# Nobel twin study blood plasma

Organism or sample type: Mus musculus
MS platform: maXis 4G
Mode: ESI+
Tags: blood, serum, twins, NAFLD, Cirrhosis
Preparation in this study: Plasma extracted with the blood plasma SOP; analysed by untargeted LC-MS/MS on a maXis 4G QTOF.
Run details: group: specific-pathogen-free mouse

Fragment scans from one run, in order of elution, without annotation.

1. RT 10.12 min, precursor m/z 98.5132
MZ	Intensity
87.0050	1000
88.0033	269
96.0093	231
97.0104	540

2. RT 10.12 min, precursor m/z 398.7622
MZ	Intensity
84.0834	78
133.1071	90
133.9680	88
135.1169	88
137.0637	88
156.0087	90
179.1095	88
183.0632	93
208.8603	117
227.0704	107
227.1070	98
253.0286	100
260.2333	117
277.9670	127
295.1913	78
317.7159	110
319.1895	156
337.2028	1000
338.2066	137
338.3212	105
357.1485	154
398.7586	181

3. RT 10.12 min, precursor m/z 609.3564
MZ	Intensity
88.0499	69
99.0799	99
137.9997	75
145.1121	65
171.0326	79
181.0285	71
207.1007	97
223.9881	69
240.1198	87
323.1197	71
345.2148	67
385.2449	61
391.1883	95
450.2735	119
481.4816	71
484.9697	63
549.9605	65
552.6921	93
561.8336	65
571.8980	81
576.8472	61
609.3516	1000

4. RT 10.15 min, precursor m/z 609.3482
MZ	Intensity
84.0169	111
85.0315	91
171.0102	79
184.0760	131
190.9995	84
211.0625	93
223.0924	88
235.1313	75
249.1926	91
285.1312	86
288.9418	91
304.8959	81
322.0408	81
328.1417	129
417.7857	84
418.9569	79
455.2184	106
466.7870	77
481.2408	84
521.2133	79
571.6933	91
609.3560	1000

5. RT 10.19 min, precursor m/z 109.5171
MZ	Intensity
76.9989	23
78.0006	260
78.9964	21
80.9414	28
83.9975	43
86.0076	126
87.0055	1000
88.0048	186
96.0100	568
97.0110	98
97.0280	44
97.8574	36
97.9318	30
98.0144	166
99.0140	316
106.0145	153
107.0202	68

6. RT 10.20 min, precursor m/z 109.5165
MZ	Intensity
77.9992	310
80.9438	81
82.9979	70
86.0075	38
87.0051	1000
87.0721	39
88.0052	197
88.0238	48
95.0108	99
96.0102	791
97.0117	145
97.9972	44
98.0152	70
98.9489	26
99.0186	51
99.1275	21
99.9453	32
105.0147	31
107.0191	32

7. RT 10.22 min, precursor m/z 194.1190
MZ	Intensity
82.9386	84
107.0508	205
107.9639	217
109.9607	96
110.0741	145
118.9678	56
133.1033	129
134.8378	177
135.0445	771
152.9244	112
154.9798	249
170.9553	161
194.1173	1000

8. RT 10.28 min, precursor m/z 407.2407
MZ	Intensity
86.0983	231
123.0442	67
137.0057	56
167.1021	62
175.0403	65
194.9320	60
196.9295	59
206.1920	62
223.1178	64
225.0353	62
255.0715	56
267.1136	65
277.0578	60
299.0674	57
301.1350	57
312.1718	57
335.1630	152
337.0866	53
352.1785	144
371.0460	53
405.2096	53
407.2417	1000

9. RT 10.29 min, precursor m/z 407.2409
MZ	Intensity
86.0995	289
113.0638	200
118.9720	233
137.1022	244
184.0751	778
185.0795	289
199.0248	261
209.0786	211
211.1004	267
225.0550	200
257.0840	217
265.2735	206
284.0652	244
327.1723	200
334.1757	400
335.1678	750
351.1635	383
354.1992	300
360.7030	272
391.2050	222
397.3329	367
407.2374	1000

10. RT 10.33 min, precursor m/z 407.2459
MZ	Intensity
109.1023	292
124.9992	525
147.1149	442
153.9699	392
157.0132	350
161.1167	333
163.0156	633
189.0051	392
191.0212	417
211.9626	308
236.9996	367
279.0751	317
297.1439	325
334.0427	408
335.1739	1000
336.1743	625
337.1716	617
354.1778	333
355.1890	433
365.0620	308
371.2095	367
391.2819	317

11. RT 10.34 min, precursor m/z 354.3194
MZ	Intensity
75.0268	63
77.0073	78
95.0175	142
97.0460	112
99.0647	95
113.0821	135
117.0755	152
131.0922	74
147.0857	158
171.0138	62
193.0931	70
196.0906	69
255.1189	63
295.2906	61
312.3307	66
313.2941	372
314.2913	61
331.3050	1000
332.3028	360
333.3080	95
349.3182	116
354.3182	430

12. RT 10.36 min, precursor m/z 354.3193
MZ	Intensity
75.0285	271
77.0080	164
79.0059	77
95.0176	100
117.0731	116
121.0669	83
123.0799	89
131.0919	118
135.0843	107
147.0884	81
148.0889	75
245.2301	123
252.1400	77
262.1833	72
295.2818	120
313.2934	491
314.2988	113
331.3024	1000
332.3040	332
333.2943	113
349.3076	75
354.3210	840

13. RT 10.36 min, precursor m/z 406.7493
MZ	Intensity
83.0489	235
86.0968	517
99.0811	282
162.9677	349
164.0217	295
172.9850	208
181.0475	302
181.0814	242
184.0734	879
199.0053	309
203.0585	215
216.0275	215
216.0564	262
225.0580	221
264.2634	409
317.2042	248
333.1457	275
335.1725	1000
336.1685	423
339.1960	215
353.1765	403
406.7458	208

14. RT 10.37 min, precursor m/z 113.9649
MZ	Intensity
75.9511	170
84.9287	160
90.0019	175
90.9490	94
91.0035	562
92.0025	335
92.9516	118
93.0032	175
100.0075	288
100.9411	179
102.0136	274
103.0080	189
103.9393	104
104.9180	104
108.0115	656
111.0170	184
113.9649	1000

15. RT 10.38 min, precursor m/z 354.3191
MZ	Intensity
75.0279	160
77.0070	160
85.0490	67
89.0441	91
95.0183	62
95.0445	60
101.0423	81
111.0622	54
113.0797	112
117.0769	70
121.0673	103
131.0868	121
147.0857	94
163.1145	62
184.9485	73
295.2856	63
313.2921	326
314.2938	117
331.3011	1000
332.3032	213
349.3161	70
354.3185	498

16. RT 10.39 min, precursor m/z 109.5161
MZ	Intensity
78.0003	327
78.9990	47
80.9415	49
82.9945	44
86.0120	52
86.9354	50
87.0051	1000
88.0052	98
89.0082	62
89.9394	32
90.9512	36
95.0124	41
96.0098	769
97.0107	362
98.0163	105
99.0155	33
99.9482	32
100.0178	38
106.0160	99

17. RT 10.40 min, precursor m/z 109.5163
MZ	Intensity
78.0000	319
78.9991	29
82.9985	132
86.0070	108
87.0047	1000
88.0059	251
90.0119	30
95.0091	36
96.0109	505
97.0104	104
98.0022	46
98.0157	118
98.8962	29
98.9183	30
98.9502	39
99.0155	101
99.9502	72
100.0178	40
105.0152	138

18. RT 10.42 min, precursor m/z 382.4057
MZ	Intensity
82.9794	63
168.9827	95
169.0344	69
193.0826	77
195.0857	87
195.0999	103
196.0705	106
197.0773	119
207.0994	79
224.0116	66
236.2461	124
253.1826	82
267.0569	66
270.8380	74
281.1205	69
297.8876	71
333.1527	111
336.1988	108
353.1599	66
354.2046	63
360.0840	71
382.4055	1000

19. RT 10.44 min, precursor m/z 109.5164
MZ	Intensity
77.9650	63
78.0003	458
78.9993	31
80.9407	73
81.9388	35
82.9963	55
86.0082	171
87.0049	1000
88.0056	171
88.0263	45
90.9467	34
95.0111	59
96.0099	518
97.0104	347
98.0137	55
99.0134	45
99.9500	48
105.0177	104
106.0170	181

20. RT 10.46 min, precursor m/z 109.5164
MZ	Intensity
77.9998	182
78.9998	58
79.0528	25
82.9969	112
86.0095	32
87.0046	1000
88.0028	26
90.0082	35
90.9043	33
95.0120	31
96.0100	390
97.0116	179
98.0158	54
104.9728	32
105.0151	59
106.0129	67
107.0215	33

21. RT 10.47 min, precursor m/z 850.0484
MZ	Intensity
147.1156	71
184.0697	162
189.0068	71
205.1057	71
226.9153	95
288.9869	73
337.2684	71
375.2070	75
401.1089	99
431.9473	121
478.3246	91
494.0956	73
496.0809	73
496.3300	87
502.3339	164
590.5385	99
675.9827	143
808.0021	1000
809.0162	263
846.4666	151
848.4716	139
850.0596	109

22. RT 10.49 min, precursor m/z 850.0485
MZ	Intensity
85.1037	69
123.0439	71
145.0144	76
184.0749	208
184.9625	69
236.9667	112
245.9501	80
258.8424	74
321.9382	96
359.9442	72
417.3289	71
478.3360	148
479.3315	69
502.3027	69
502.3372	79
504.3422	97
507.1845	74
675.9736	166
780.5511	69
807.9971	1000
809.0002	88
850.0433	82

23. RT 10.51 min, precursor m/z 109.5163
MZ	Intensity
78.0008	126
80.9414	95
82.9943	36
87.0059	1000
88.0051	364
90.9047	94
96.0108	440
97.0105	250
97.9545	58
98.0145	153
98.9618	39
99.0159	40
106.0159	174

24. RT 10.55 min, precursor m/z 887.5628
MZ	Intensity
81.0737	158
113.1333	182
125.0015	193
146.9912	162
184.0719	406
236.9661	178
251.0534	158
258.0335	151
283.0211	170
341.3106	154
342.3096	147
344.2681	205
497.0225	193
502.3547	162
505.3349	154
520.4012	151
553.2785	143
626.4173	205
627.5333	977
628.5493	1000
884.5009	182
884.5988	158

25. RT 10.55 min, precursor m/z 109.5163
MZ	Intensity
78.0003	140
79.0048	48
80.9416	51
82.9981	94
83.9984	34
86.0062	121
87.0050	1000
87.0312	42
88.0053	217
90.9506	27
93.0049	47
95.0140	171
96.0117	724
97.0107	320
98.0144	199
99.0133	155
99.9485	22
100.0183	39
105.0163	44
106.0151	149
107.0237	48

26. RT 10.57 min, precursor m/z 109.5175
MZ	Intensity
77.9623	41
77.9992	270
79.0000	51
80.9311	30
81.9394	39
82.9410	42
86.0061	104
87.0058	1000
87.0366	45
87.0963	39
88.0038	153
95.0126	74
96.0102	518
97.0094	284
98.0144	117
99.0160	150
99.9515	65
105.0140	48
106.0156	85
108.0067	42

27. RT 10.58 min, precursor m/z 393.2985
MZ	Intensity
137.0600	70
140.9261	39
141.0546	54
143.9600	72
184.0723	72
223.0265	58
227.9640	62
228.8769	56
247.8303	60
255.7678	41
262.2532	97
271.1185	85
294.1046	62
305.2486	58
359.7835	52
361.1495	109
368.7876	163
369.7832	85
378.3118	78
384.2631	107
391.3362	49
393.2967	1000

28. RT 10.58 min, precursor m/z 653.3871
MZ	Intensity
85.1007	138
117.9606	138
137.0087	125
184.0733	138
222.1573	132
232.0114	96
264.0922	116
282.9229	141
283.1296	103
294.0725	109
305.1493	96
309.1982	106
320.1981	116
321.2321	96
331.1356	109
351.1483	135
463.3705	148
495.3391	103
551.7770	170
586.1956	145
651.5468	109
653.3868	1000

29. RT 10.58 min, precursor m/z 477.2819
MZ	Intensity
80.9507	125
86.0979	133
137.0080	118
151.0758	159
155.0188	207
164.8691	125
223.0929	122
248.1410	166
251.0477	125
311.1549	299
319.1978	136
400.9008	136
407.2944	107
417.3080	136
419.2480	251
459.2758	118
463.2423	148
474.2392	111
475.2472	144
475.3304	203
475.4084	133
477.2814	1000

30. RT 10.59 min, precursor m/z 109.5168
MZ	Intensity
78.0004	323
79.0002	184
82.9977	66
86.0078	205
87.0062	1000
88.0060	662
95.0104	133
96.0105	960
97.0100	412
98.0036	61
99.0137	82
99.9463	34
104.0184	78
104.0384	95
105.0146	65
106.0158	76
106.0350	85
106.0547	27
